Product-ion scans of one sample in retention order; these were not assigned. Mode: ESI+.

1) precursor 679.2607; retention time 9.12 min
337.112 40
338.110 8
364.363 4
365.141 100
366.146 17
381.391 22
382.396 3
645.641 21
646.649 8
677.448 3

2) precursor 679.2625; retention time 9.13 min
117.093 3
337.109 42
338.115 15
364.366 3
365.142 100
366.147 22
381.389 16
645.640 12
646.645 4
677.447 4

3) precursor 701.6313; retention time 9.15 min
355.305 15
365.143 17
384.332 97
385.334 33
401.359 56
402.363 20
665.609 43
666.614 20
680.663 8
681.602 7
698.480 67
698.982 43
699.489 100
699.986 53

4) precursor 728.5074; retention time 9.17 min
117.092 1
175.138 1
337.106 2
447.302 1
505.344 2
564.388 1
621.421 2
724.971 1
725.505 12
725.841 15
726.174 10
726.518 4
726.843 2
728.509 100

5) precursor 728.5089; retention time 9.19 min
117.091 2
175.134 1
186.128 1
337.108 1
389.257 1
447.293 2
505.349 1
563.383 1
724.971 1
725.505 7
725.840 9
726.175 8
726.516 2
728.508 100

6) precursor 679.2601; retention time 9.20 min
337.111 38
338.112 9
365.142 100
366.146 23
381.389 11
645.634 12
646.639 3

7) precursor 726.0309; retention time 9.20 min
115.074 26
117.090 52
157.105 36
175.136 35
215.152 26
313.211 39
331.207 34
389.256 52
447.300 100
505.344 59
563.390 37
679.479 45
723.408 40
724.412 30

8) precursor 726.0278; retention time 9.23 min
117.092 28
175.135 24
313.199 22
337.109 100
389.256 40
447.301 47
448.302 31
505.342 52
563.383 38
621.435 36
679.467 33
723.403 54
724.408 25
724.474 24

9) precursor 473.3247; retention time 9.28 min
249.066 14
251.053 5
305.133 36
306.138 6
307.114 6
361.199 100
362.197 17
363.179 11
363.215 5
417.264 20

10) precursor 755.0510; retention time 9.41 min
117.092 100
157.103 99
175.134 47
233.180 64
313.189 45
331.216 47
337.106 64
389.256 73
447.297 83
505.342 91
563.380 50
621.435 78
679.475 49
737.514 79

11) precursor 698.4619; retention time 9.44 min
282.279 8
337.108 6
384.333 9
401.363 6
675.448 7
680.672 10
698.459 100

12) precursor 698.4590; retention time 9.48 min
282.288 5
300.297 6
337.110 5
384.335 8
675.439 4
675.951 6
680.663 10
698.461 100

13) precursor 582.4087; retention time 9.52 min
579.357 19
580.364 8
582.411 100

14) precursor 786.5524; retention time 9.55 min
157.107 1
175.134 1
233.172 1
331.209 1
337.108 1
371.242 1
389.257 1
447.299 2
505.346 1
563.384 2
621.411 1
679.450 1
737.512 1
786.549 100

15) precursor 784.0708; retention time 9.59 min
117.094 91
175.134 53
186.127 55
206.141 48
313.203 49
337.113 100
389.257 60
447.296 74
505.346 53
563.391 87
621.424 79
622.433 60
679.460 60
725.836 55

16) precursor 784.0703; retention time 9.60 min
115.077 34
117.093 71
175.135 94
186.128 70
215.145 39
337.110 48
389.262 32
447.293 71
505.332 44
563.381 100
621.421 50
679.469 56
698.953 31
725.500 44

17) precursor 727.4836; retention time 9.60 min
87.045 7
117.093 7
175.135 5
704.472 8
725.508 36
725.840 32
727.479 100

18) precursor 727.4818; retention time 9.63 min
87.045 6
108.088 12
117.090 9
175.137 12
563.365 5
621.430 4
704.488 8
725.512 26
725.836 28
727.480 100

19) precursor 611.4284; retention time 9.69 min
423.366 10
608.417 5
611.431 100

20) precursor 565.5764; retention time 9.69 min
281.300 15
282.281 74
283.288 24
299.310 26
300.308 10
309.332 21
310.315 100
311.317 28
327.344 34
328.348 11
562.339 5
565.576 11

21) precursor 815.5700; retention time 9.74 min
186.131 2
337.114 3
447.295 2
679.476 3
815.571 100

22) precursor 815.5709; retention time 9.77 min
117.091 1
157.109 1
186.125 1
337.118 2
389.255 2
447.297 2
505.345 2
563.391 2
621.428 2
679.470 2
737.510 1
795.563 1
796.561 1
815.570 100

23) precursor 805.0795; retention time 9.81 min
115.077 39
117.092 89
157.105 37
157.125 36
175.136 59
313.204 32
389.257 100
447.297 91
505.342 98
563.383 80
621.427 91
679.468 63
737.513 42
795.547 43

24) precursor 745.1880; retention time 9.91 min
337.114 5
389.255 5
525.356 5
745.188 100

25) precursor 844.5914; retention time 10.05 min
117.091 3
337.113 2
389.258 2
447.306 2
505.334 2
563.381 3
621.418 2
844.591 100

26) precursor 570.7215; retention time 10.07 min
175.066 5
204.095 6
232.117 7
249.065 7
262.133 8
563.384 6
570.723 100

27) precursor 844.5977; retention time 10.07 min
338.107 3
389.264 4
505.365 3
621.420 3
844.587 100

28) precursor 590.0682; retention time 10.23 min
117.092 2
174.072 3
175.068 2
203.095 3
204.092 2
232.113 3
247.054 2
261.137 4
307.102 2
389.263 2
409.269 2
590.069 100

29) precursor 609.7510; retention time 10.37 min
174.072 2
175.134 3
232.115 3
261.141 3
262.131 3
366.144 2
438.294 3
447.298 4
496.841 2
609.752 100

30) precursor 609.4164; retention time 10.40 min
117.092 2
155.080 2
174.074 2
203.093 4
232.115 2
313.206 1
389.247 2
438.293 2
447.291 3
467.314 2
505.336 3
563.381 2
597.316 2
609.416 100

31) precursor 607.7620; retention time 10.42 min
203.096 85
215.146 32
232.118 67
261.137 47
262.136 35
290.160 37
389.255 38
409.274 65
438.292 41
447.295 100
467.308 61
505.338 43
563.389 35
605.430 33

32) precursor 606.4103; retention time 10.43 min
117.092 71
174.073 100
203.095 95
232.117 77
262.134 67
371.237 59
380.247 70
389.260 85
409.773 94
438.791 69
447.304 63
467.304 87
496.831 59
563.375 90

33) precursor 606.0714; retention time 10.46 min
117.092 54
203.095 68
232.118 58
261.136 53
380.256 59
380.750 74
389.255 91
390.257 55
409.775 54
438.295 60
438.794 63
447.295 100
467.814 57
563.383 70

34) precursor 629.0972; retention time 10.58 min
117.091 4
157.104 2
174.077 2
286.888 4
313.192 2
380.246 4
496.832 3
505.335 2
629.099 100

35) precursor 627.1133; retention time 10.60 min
174.074 7
175.138 6
232.117 7
261.139 9
351.226 6
389.251 6
438.288 7
447.298 8
505.346 10
542.014 11
563.381 6
623.034 7
624.036 100
625.037 11

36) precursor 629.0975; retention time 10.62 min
175.133 2
232.115 2
233.115 2
380.244 2
389.257 2
409.272 3
438.291 2
447.299 3
467.315 2
496.341 1
563.378 3
621.419 3
627.437 2
629.098 100

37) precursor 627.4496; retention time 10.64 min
174.073 14
203.098 14
232.116 11
380.252 9
409.272 16
438.293 11
447.291 25
467.312 12
496.338 11
505.331 10
542.014 16
621.429 11
624.040 100
625.038 19

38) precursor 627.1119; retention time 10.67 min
174.073 16
175.134 7
232.114 14
262.133 7
389.252 11
438.291 10
447.298 9
505.336 12
542.014 12
563.372 8
621.423 9
623.030 12
624.039 100
625.034 12

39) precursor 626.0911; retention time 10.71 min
540.011 3
541.013 8
559.026 4
622.035 10
623.036 100
624.036 19

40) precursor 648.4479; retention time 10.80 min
157.122 4
175.078 3
186.130 3
204.090 3
232.113 4
337.058 3
337.107 55
338.109 6
379.245 4
447.303 3
496.341 3
505.332 3
621.416 4
648.445 100

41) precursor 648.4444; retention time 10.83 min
115.075 2
232.116 2
337.105 34
338.107 3
389.257 5
400.271 2
438.287 3
447.295 4
467.312 3
505.332 3
525.355 2
563.379 4
621.421 3
648.445 100

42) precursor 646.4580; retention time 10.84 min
175.136 22
337.107 100
389.254 30
409.268 30
438.294 22
447.298 50
467.309 24
496.334 24
496.839 23
505.336 27
525.355 26
563.376 27
564.387 30
621.428 35

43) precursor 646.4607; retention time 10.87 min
175.131 42
232.112 54
337.107 100
389.252 68
409.274 58
438.297 53
447.291 83
467.315 50
496.335 63
505.336 62
554.377 46
563.382 58
621.424 84
622.424 46

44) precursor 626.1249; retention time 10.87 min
478.992 4
540.009 4
541.013 8
559.019 3
622.035 11
623.035 100
623.376 4
624.038 21

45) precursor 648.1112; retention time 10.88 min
175.132 2
203.092 2
337.107 11
380.247 3
389.252 2
409.268 3
438.292 4
438.801 2
447.295 4
467.313 2
505.334 2
563.379 3
621.427 3
648.111 100

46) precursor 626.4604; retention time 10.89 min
117.091 6
541.014 10
559.020 4
622.041 3
623.035 100
623.380 5
624.036 26
624.383 3

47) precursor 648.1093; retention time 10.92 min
313.202 2
337.108 7
351.228 2
380.246 2
389.255 3
409.270 2
438.294 3
447.297 3
467.312 2
496.327 2
505.338 2
563.379 3
621.423 4
648.111 100

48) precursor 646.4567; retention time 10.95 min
117.091 50
175.133 56
232.116 46
313.201 44
337.108 100
351.228 43
389.253 82
409.270 76
438.287 60
447.296 87
467.810 57
496.337 46
505.341 69
563.381 74

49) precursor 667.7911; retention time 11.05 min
175.131 3
244.168 3
380.248 3
389.248 3
437.281 4
447.305 3
467.308 3
506.337 3
525.356 4
563.379 4
667.791 100

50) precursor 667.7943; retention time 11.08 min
175.134 3
313.200 3
380.251 5
389.249 5
409.272 3
409.769 3
447.295 5
505.333 3
506.348 3
525.355 4
554.368 3
563.372 3
621.425 3
667.792 100

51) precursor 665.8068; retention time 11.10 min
233.176 44
313.200 46
351.227 42
380.244 75
389.252 52
409.269 53
438.295 100
447.294 52
467.313 54
496.331 43
505.331 39
525.355 51
563.381 61
621.425 60

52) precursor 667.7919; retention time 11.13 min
186.125 2
371.244 3
380.249 3
389.251 3
409.269 4
438.287 4
438.792 2
447.296 5
467.309 3
496.331 3
505.338 3
525.357 2
621.429 5
667.793 100

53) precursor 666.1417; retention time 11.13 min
117.091 45
313.203 49
389.251 59
409.271 77
438.291 100
438.794 56
447.294 93
467.309 67
467.814 34
496.328 49
505.338 92
506.346 37
563.385 62
621.425 62

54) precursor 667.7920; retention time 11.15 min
380.248 3
389.252 3
409.268 4
409.775 2
438.286 3
447.298 5
467.313 3
496.331 3
496.831 2
505.332 3
525.350 2
563.381 4
621.420 3
667.792 100

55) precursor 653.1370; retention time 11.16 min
108.085 27
117.090 19
137.108 16
157.124 19
175.134 15
186.125 8
233.175 10
337.106 100
338.111 23
389.253 7
447.295 12
505.346 8
563.372 9
621.417 7

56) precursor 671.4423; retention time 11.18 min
286.887 3
667.454 5
667.791 80
668.126 100
668.460 59
668.795 23
669.131 7
669.429 4

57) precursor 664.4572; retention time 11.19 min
380.249 46
389.253 68
409.267 63
409.774 41
438.291 82
438.792 54
447.295 100
467.310 72
467.811 48
496.329 54
496.830 37
505.338 57
563.381 73
621.421 62

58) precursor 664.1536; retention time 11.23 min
351.226 41
380.248 40
389.254 66
409.270 100
409.774 46
438.293 91
438.786 42
447.296 86
467.310 49
467.816 48
496.331 45
505.339 77
563.382 59
621.423 45

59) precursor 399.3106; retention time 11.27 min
324.646 5
352.680 24
353.176 6
399.308 100

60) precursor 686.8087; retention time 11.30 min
203.091 7
389.257 5
409.272 8
438.289 6
447.293 8
505.333 8
621.428 8
679.468 12
686.805 100

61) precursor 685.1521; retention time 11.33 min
313.197 51
380.251 100
389.252 37
409.272 42
438.289 58
447.266 56
447.302 41
448.265 36
467.314 80
496.343 39
525.359 48
563.377 40
621.422 47
679.453 66

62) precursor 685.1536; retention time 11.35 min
117.093 58
331.209 50
337.107 73
351.224 68
351.729 53
389.254 70
409.267 70
438.287 60
447.295 100
467.310 65
467.814 53
496.338 64
621.424 73
679.457 97

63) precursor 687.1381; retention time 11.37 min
117.091 3
371.242 3
380.248 4
409.273 5
409.771 3
438.288 5
447.294 5
467.309 4
505.331 4
525.361 4
563.377 3
621.417 3
679.464 6
687.137 100

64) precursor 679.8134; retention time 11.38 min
117.091 14
337.106 63
365.137 100
366.145 33
380.247 18
409.266 20
438.796 14
447.292 22
467.310 18
467.814 16
505.333 18
525.353 19
563.376 15
621.419 16

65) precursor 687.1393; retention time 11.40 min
117.091 2
380.248 3
389.252 2
409.270 3
438.291 5
447.291 3
467.312 6
496.333 3
505.337 4
525.353 3
563.381 4
621.423 5
679.459 4
687.138 100

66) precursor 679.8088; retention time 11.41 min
117.091 18
337.107 48
365.138 100
366.143 18
389.253 15
409.268 15
438.289 30
438.792 12
447.294 17
467.314 21
496.335 16
505.335 18
563.378 16
621.416 11

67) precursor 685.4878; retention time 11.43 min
117.092 62
371.244 49
380.245 60
389.254 82
409.270 66
438.295 80
447.295 88
467.311 100
496.333 57
505.337 68
525.357 55
563.382 75
621.422 96
679.462 82

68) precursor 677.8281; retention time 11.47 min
117.091 15
337.107 46
365.140 100
366.143 17
380.246 21
389.251 19
409.268 22
438.294 32
438.793 15
447.292 16
467.311 17
496.832 13
505.335 21
525.356 18

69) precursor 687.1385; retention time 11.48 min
351.225 3
380.246 3
389.254 4
409.268 5
438.290 6
447.297 5
467.309 4
496.331 4
505.335 4
525.356 3
563.383 3
621.422 4
679.468 4
687.138 100

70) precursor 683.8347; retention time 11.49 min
380.254 61
389.254 69
409.270 94
409.766 53
438.292 100
438.794 54
447.294 90
467.306 69
496.333 91
505.339 96
525.353 55
563.379 62
621.423 70
679.464 91

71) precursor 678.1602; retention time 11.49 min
337.109 47
365.138 100
366.142 25
380.249 20
389.255 18
409.268 32
438.288 30
438.791 14
447.294 20
467.313 25
467.815 15
496.334 19
505.335 15
525.352 16

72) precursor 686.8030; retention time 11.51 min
117.091 3
380.249 5
389.253 5
409.268 5
438.289 7
447.294 5
467.310 4
467.806 4
505.335 3
525.355 4
563.380 4
621.422 4
679.466 6
686.803 100

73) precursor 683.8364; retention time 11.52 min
117.092 60
380.248 67
389.253 52
409.269 89
409.769 55
438.291 92
438.793 60
447.293 100
467.309 66
496.332 62
505.335 76
563.380 54
621.423 59
679.467 80

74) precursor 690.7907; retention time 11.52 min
686.809 7
687.138 100
687.474 93
687.808 64
688.144 21
688.476 7

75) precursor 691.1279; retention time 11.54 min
563.380 3
621.413 3
687.137 11
687.473 100
687.806 74
688.142 46
688.474 11

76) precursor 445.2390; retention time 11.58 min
179.070 6
389.177 4
399.239 11
443.335 100
445.236 32

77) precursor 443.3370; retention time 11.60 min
315.107 5
389.170 5
399.249 5
443.336 100

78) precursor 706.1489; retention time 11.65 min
342.222 6
365.138 44
366.144 6
389.248 5
438.291 4
447.291 5
467.312 4
467.812 6
505.334 4
525.345 6
563.379 6
621.413 5
679.461 5
706.149 100

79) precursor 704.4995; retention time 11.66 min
117.091 23
365.140 100
371.243 22
380.245 29
389.251 29
409.269 24
409.769 33
438.297 27
447.291 25
467.312 34
505.340 28
563.384 22
621.415 26
679.464 26

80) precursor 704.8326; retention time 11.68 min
117.091 15
365.139 100
366.147 16
389.252 14
438.284 16
447.292 21
467.314 28
496.335 35
505.329 17
525.352 18
554.382 17
563.380 17
621.426 16
679.465 23

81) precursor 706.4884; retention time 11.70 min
365.137 14
366.142 4
380.248 4
409.266 3
438.288 6
438.793 4
447.295 4
467.312 5
496.331 3
525.349 3
525.851 3
563.377 3
679.464 3
706.485 100

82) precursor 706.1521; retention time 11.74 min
117.090 3
365.135 11
380.244 6
389.251 4
409.266 5
438.288 3
447.294 7
467.309 4
496.332 4
505.336 4
525.352 4
563.374 3
679.467 5
706.150 100

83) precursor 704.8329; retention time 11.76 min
365.137 100
389.247 41
409.269 46
409.768 35
438.290 54
438.790 31
447.294 63
467.306 50
496.328 64
505.335 42
525.349 37
563.380 32
621.422 43
679.465 48

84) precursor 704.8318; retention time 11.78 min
365.137 100
380.244 53
389.256 45
409.270 56
438.294 40
447.294 55
467.310 63
496.829 31
505.338 37
525.854 29
554.372 40
563.376 47
621.422 53
679.463 47

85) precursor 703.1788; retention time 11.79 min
365.136 84
380.246 55
389.255 52
409.270 100
409.769 48
438.289 74
438.794 69
447.294 80
467.311 72
496.333 88
505.337 52
525.350 60
563.376 59
679.460 69

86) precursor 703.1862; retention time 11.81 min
365.137 81
389.254 76
409.265 100
438.291 87
447.292 78
467.310 86
467.812 62
496.329 93
505.340 75
525.355 59
525.853 56
563.381 79
621.425 80
679.459 71

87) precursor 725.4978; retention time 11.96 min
409.271 10
438.287 6
467.305 8
554.373 6
725.497 100

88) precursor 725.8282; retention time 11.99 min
313.201 7
380.244 6
438.296 5
447.300 7
496.338 5
641.938 5
679.458 6
725.831 100

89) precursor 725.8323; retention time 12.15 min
226.952 2
380.242 1
389.255 1
409.266 3
505.336 1
525.352 1
679.453 2
725.830 100

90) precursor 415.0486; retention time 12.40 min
105.032 26
149.059 100
150.062 9
150.985 10
168.995 5
176.999 5
194.975 3
195.010 8
212.986 12
230.997 4
239.000 19
265.014 5
283.026 28
284.024 3

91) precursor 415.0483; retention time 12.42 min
105.033 32
149.059 100
150.062 11
150.984 12
168.996 7
176.997 4
195.010 6
212.984 13
230.994 6
239.000 21
257.012 5
265.016 5
283.025 24
284.030 4

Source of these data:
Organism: Homo sapiens
Mass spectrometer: maXis
Preparation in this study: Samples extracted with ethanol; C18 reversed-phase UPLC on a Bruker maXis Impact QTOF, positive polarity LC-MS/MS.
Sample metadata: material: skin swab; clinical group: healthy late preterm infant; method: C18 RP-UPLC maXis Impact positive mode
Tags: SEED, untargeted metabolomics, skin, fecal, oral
